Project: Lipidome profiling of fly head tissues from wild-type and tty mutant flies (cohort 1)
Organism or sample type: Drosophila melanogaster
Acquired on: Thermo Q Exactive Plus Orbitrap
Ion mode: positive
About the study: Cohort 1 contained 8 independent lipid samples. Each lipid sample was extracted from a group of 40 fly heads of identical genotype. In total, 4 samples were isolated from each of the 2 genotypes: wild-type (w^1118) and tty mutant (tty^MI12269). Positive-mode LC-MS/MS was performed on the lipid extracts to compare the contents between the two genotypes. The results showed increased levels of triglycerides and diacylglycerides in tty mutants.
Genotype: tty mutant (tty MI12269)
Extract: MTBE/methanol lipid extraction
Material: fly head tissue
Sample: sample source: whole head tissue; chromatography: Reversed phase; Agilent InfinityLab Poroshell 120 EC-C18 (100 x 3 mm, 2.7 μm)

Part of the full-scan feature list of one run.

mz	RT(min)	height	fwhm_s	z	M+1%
550.491	15.04	1.3e5	22	-	-
765.643	15.04	1.1e5	15	-	-
524.577	15.04	2.3e5	12	-	-
722.594	15.04	2.0e5	10	-	-
878.745	15.04	1.1e5	26	-	-
696.686	15.04	7.7e4	4	-	-
565.555	15.04	7.6e4	7	-	-
641.700	15.04	7.4e4	7	-	-
698.630	15.05	3.0e5	7	-	-
609.582	15.05	2.8e5	8	1	45
786.646	15.05	2.6e5	10	-	-
360.180	15.05	2.4e5	64	-	-
703.527	15.05	9.7e4	7	-	-
744.613	15.05	7.0e4	9	-	-
873.714	15.05	6.7e4	3	-	-
712.634	15.06	1.9e5	5	-	-
437.362	15.06	1.4e5	12	-	-
626.609	15.06	1.1e5	12	-	-
584.570	15.06	9.7e4	7	-	-
924.785	15.06	7.8e4	6	-	-
306.264	15.06	7.0e4	8	-	-
668.619	15.07	4.6e5	8	1	50
904.760	15.07	1.8e5	18	-	-
802.655	15.07	1.1e5	10	-	-
626.681	15.07	1.0e5	7	-	-
879.748	15.07	8.9e4	10	-	-
687.553	15.08	8.1e5	9	1	43
764.676	15.08	6.8e5	14	1	61
864.765	15.08	3.9e5	15	-	-
858.718	15.08	3.5e5	11	1	62
798.789	15.08	2.4e5	16	1	42
906.776	15.08	2.2e5	26	1	62
791.695	15.08	1.9e5	10	-	-
974.838	15.08	1.7e5	10	1	79
640.697	15.08	1.7e5	10	-	-
846.717	15.08	1.6e5	11	1	49
675.554	15.08	1.5e5	7	-	-
591.571	15.08	1.1e5	8	-	-
754.708	15.08	9.7e4	4	-	-
715.574	15.08	9.6e4	6	-	-
400.254	15.08	8.2e4	12	-	-
751.645	15.08	7.2e4	6	-	-
779.659	15.09	5.2e5	10	-	-
730.597	15.09	2.9e5	9	1	60
770.687	15.09	2.7e5	7	-	-
748.609	15.09	2.6e5	10	1	70
691.565	15.09	1.1e5	13	-	-
676.672	15.09	1.1e5	7	-	-
562.556	15.09	1.0e5	5	-	-
356.279	15.09	7.6e4	18	-	-
399.347	15.09	7.5e4	9	-	-
898.726	15.09	7.2e4	10	-	-
853.768	15.11	9.4e4	11	-	-
713.569	15.11	5.6e5	8	1	41
810.712	15.11	5.6e5	12	-	-
878.781	15.11	2.2e5	12	-	-
694.634	15.11	2.1e5	8	1	46
344.157	15.11	1.6e5	3	-	-
905.763	15.11	1.5e5	7	-	-
725.569	15.11	6.4e4	6	-	-
778.655	15.12	7.8e5	13	-	-
813.659	15.12	5.1e5	7	-	-
790.692	15.12	3.2e5	13	-	-
478.389	15.12	2.2e5	33	1	35
673.608	15.12	1.9e5	9	-	-
771.690	15.12	1.6e5	9	-	-
375.304	15.12	1.3e5	16	-	-
888.765	15.12	1.2e5	16	-	-
702.571	15.12	1.2e5	7	-	-
930.775	15.12	1.1e5	11	-	-
363.228	15.12	1.1e5	27	-	-
635.597	15.12	8.7e4	7	-	-
564.989	15.12	8.6e4	8	-	-
772.608	15.12	8.0e4	8	-	-
435.315	15.12	7.5e4	5	-	-
954.597	15.13	6.6e5	7	1	76
758.628	15.13	2.8e5	11	1	53
774.624	15.13	2.7e5	9	1	54
918.811	15.13	1.4e5	12	-	-
379.336	15.13	1.3e5	26	-	-
454.397	15.13	6.9e4	5	-	-
796.703	15.14	5.1e5	11	1	57
748.717	15.14	2.1e5	7	-	-
440.482	15.14	1.9e5	11	1	45
819.625	15.14	1.5e5	8	-	-
425.362	15.14	1.3e5	13	-	-
879.784	15.14	1.2e5	17	1	86
434.882	15.14	8.2e4	4	-	-
804.707	15.15	6.7e5	10	1	60
838.677	15.15	1.9e5	10	-	-
423.456	15.15	1.7e5	8	-	-
874.749	15.15	1.1e5	6	-	-
616.566	15.15	9.4e4	4	-	-
451.378	15.15	9.4e4	9	-	-
311.258	15.15	7.4e4	6	-	-
477.503	15.15	6.8e4	10	-	-
812.657	15.16	8.0e5	7	-	-
565.911	15.16	6.3e5	445	-	-
822.718	15.16	6.1e5	18	1	66
747.632	15.16	3.7e5	11	-	-
848.733	15.16	3.0e5	19	-	-
701.569	15.16	2.5e5	7	-	-
884.733	15.16	1.2e5	8	-	-
534.452	15.16	1.2e5	4	-	-
875.853	15.16	1.1e5	8	-	-
904.796	15.16	9.8e4	13	-	-
318.191	15.16	9.2e4	22	-	-
450.333	15.16	9.2e4	4	-	-
920.827	15.16	8.8e4	4	-	-
774.732	15.17	4.8e5	10	1	47
804.671	15.17	4.8e5	11	1	64
520.436	15.17	2.9e5	24	-	-
876.801	15.17	1.1e5	14	-	-
765.577	15.17	1.1e5	7	-	-
829.653	15.17	1.1e5	9	-	-
352.305	15.17	9.0e4	2	-	-
727.566	15.17	4.4e5	8	-	-
891.784	15.17	1.3e5	11	-	-
467.376	15.17	1.1e5	4	-	-
650.006	15.17	9.9e4	6	-	-
449.472	15.17	9.7e4	6	-	-
877.769	15.17	7.5e4	14	-	-
431.262	15.17	7.3e4	10	-	-
423.347	15.17	7.3e4	4	-	-
466.498	15.18	1.3e5	10	-	-
699.594	15.18	1.2e5	6	-	-
828.686	15.18	1.0e5	5	-	-
459.424	15.18	6.7e4	8	-	-
441.385	15.19	1.7e5	9	-	-
739.585	15.19	1.6e5	10	-	-
825.736	15.19	9.1e4	5	-	-
451.451	15.19	8.1e4	8	-	-
480.412	15.19	6.5e4	4	-	-
746.629	15.20	7.2e5	12	-	-
506.420	15.20	2.1e5	16	-	-
684.046	15.20	1.3e5	11	-	-
561.917	15.20	1.2e5	4	-	-
800.641	15.20	1.1e5	4	-	-
876.857	15.20	1.1e5	6	-	-
849.837	15.20	1.0e5	6	-	-
464.292	15.20	9.3e4	28	-	-
715.626	15.20	7.8e4	4	-	-
818.723	15.21	7.9e5	16	-	-
690.573	15.21	6.4e5	9	1	28
725.638	15.21	4.5e5	4	1	38
576.571	15.21	3.4e5	8	1	28
976.854	15.21	3.1e5	8	1	66
866.780	15.21	2.5e5	10	1	68
784.703	15.21	2.3e5	9	-	-
705.543	15.21	1.5e5	7	-	-
589.948	15.21	1.2e5	24	-	-
307.248	15.21	1.2e5	7	-	-
402.227	15.21	6.5e4	4	-	-
591.947	15.22	1.4e5	45	-	-
612.180	15.22	9.1e4	3	-	-
934.805	15.22	7.6e4	2	-	-
440.381	15.23	8.0e5	11	-	-
908.790	15.23	1.7e5	16	-	-
685.189	15.23	1.4e5	7	-	-
536.958	15.23	1.0e5	9	-	-
839.678	15.23	1.0e5	9	-	-
611.597	15.23	5.4e5	10	1	36
762.651	15.23	3.3e5	4	-	-
909.794	15.23	1.9e5	9	-	-
727.583	15.23	1.9e5	10	-	-
714.624	15.23	1.6e5	7	-	-
772.645	15.23	1.5e5	13	-	-
468.389	15.23	8.1e4	10	-	-
492.405	15.24	3.4e5	18	1	30
886.748	15.24	2.8e5	9	-	-
921.830	15.24	1.2e5	9	-	-
933.795	15.24	1.0e5	4	-	-
892.796	15.25	3.1e5	23	1	79
874.749	15.25	1.5e5	10	-	-
493.394	15.25	1.5e5	10	-	-
819.726	15.26	5.2e5	16	-	-
757.702	15.26	3.4e5	8	-	-
693.603	15.26	2.2e5	7	-	-
906.812	15.26	1.3e5	11	-	-
750.650	15.27	4.2e5	4	1	52
920.827	15.28	1.8e5	14	-	-
597.937	15.28	1.8e5	31	-	-
356.279	15.28	1.1e5	4	-	-
714.640	15.29	6.9e5	6	-	-
771.717	15.29	5.2e5	9	-	-
825.816	15.29	4.7e5	12	1	74
731.559	15.29	2.1e5	6	-	-
593.586	15.29	1.7e5	9	-	-
830.722	15.29	1.6e5	11	-	-
711.237	15.29	1.2e5	9	-	-
466.397	15.30	4.5e5	12	-	-
887.752	15.30	1.7e5	11	-	-
563.916	15.30	1.2e5	48	-	-
773.648	15.30	1.1e5	5	-	-
403.232	15.30	9.7e4	10	-	-
799.721	15.30	2.0e5	8	-	-
849.737	15.30	1.7e5	22	-	-
733.557	15.30	1.5e5	6	-	-
710.028	15.30	1.5e5	9	-	-
344.157	15.30	9.1e4	4	-	-
